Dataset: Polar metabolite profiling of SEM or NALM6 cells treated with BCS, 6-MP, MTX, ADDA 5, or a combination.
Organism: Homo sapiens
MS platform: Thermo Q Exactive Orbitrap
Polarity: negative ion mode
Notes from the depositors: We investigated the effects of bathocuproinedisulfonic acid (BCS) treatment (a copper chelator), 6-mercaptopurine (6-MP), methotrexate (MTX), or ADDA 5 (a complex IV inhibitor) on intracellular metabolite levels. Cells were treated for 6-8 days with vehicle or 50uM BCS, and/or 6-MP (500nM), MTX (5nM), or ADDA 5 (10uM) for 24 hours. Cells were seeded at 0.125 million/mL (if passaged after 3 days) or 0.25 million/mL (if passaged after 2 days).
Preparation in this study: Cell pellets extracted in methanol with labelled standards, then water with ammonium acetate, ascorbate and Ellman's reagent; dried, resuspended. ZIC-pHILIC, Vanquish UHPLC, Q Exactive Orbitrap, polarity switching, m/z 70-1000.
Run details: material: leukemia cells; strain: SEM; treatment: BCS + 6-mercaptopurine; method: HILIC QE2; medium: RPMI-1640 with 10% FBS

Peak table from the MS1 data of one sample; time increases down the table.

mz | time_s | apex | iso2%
183.984 | 213 | 2.9e5 | -
167.047 | 213 | 2.8e5 | -
185.988 | 213 | 2.5e5 | -
179.047 | 213 | 2.4e5 | -
112.042 | 213 | 2.3e5 | -
166.016 | 213 | 2.2e5 | -
177.998 | 213 | 2.1e5 | -
876.867 | 213 | 2.1e5 | -
165.032 | 213 | 2.0e5 | -
174.068 | 213 | 1.8e5 | -
165.998 | 213 | 1.7e5 | -
379.007 | 214 | 2.7e5 | -
552.935 | 214 | 1.7e5 | -
81.046 | 215 | 6.6e5 | -
119.027 | 215 | 6.3e5 | -
168.967 | 215 | 6.2e5 | -
150.069 | 215 | 6.0e5 | -
226.019 | 215 | 5.2e5 | -
159.069 | 215 | 5.1e5 | -
162.069 | 215 | 4.9e5 | -
82.030 | 215 | 4.9e5 | -
161.048 | 215 | 4.8e5 | -
193.063 | 215 | 4.4e5 | -
107.045 | 215 | 4.3e5 | -
173.084 | 215 | 2.2e5 | -
117.047 | 215 | 2.0e5 | -
114.970 | 216 | 1.6e6 | -
212.076 | 216 | 1.2e6 | -
430.928 | 216 | 9.3e5 | -
854.887 | 216 | 9.1e5 | -
283.264 | 216 | 8.3e5 | -
154.016 | 216 | 7.9e5 | -
200.957 | 216 | 6.4e5 | -
91.022 | 216 | 3.2e5 | -
126.987 | 216 | 2.6e5 | -
139.024 | 216 | 2.4e5 | -
199.949 | 216 | 2.3e5 | -
95.014 | 216 | 2.3e5 | -
177.032 | 216 | 2.2e5 | -
414.920 | 216 | 2.1e5 | -
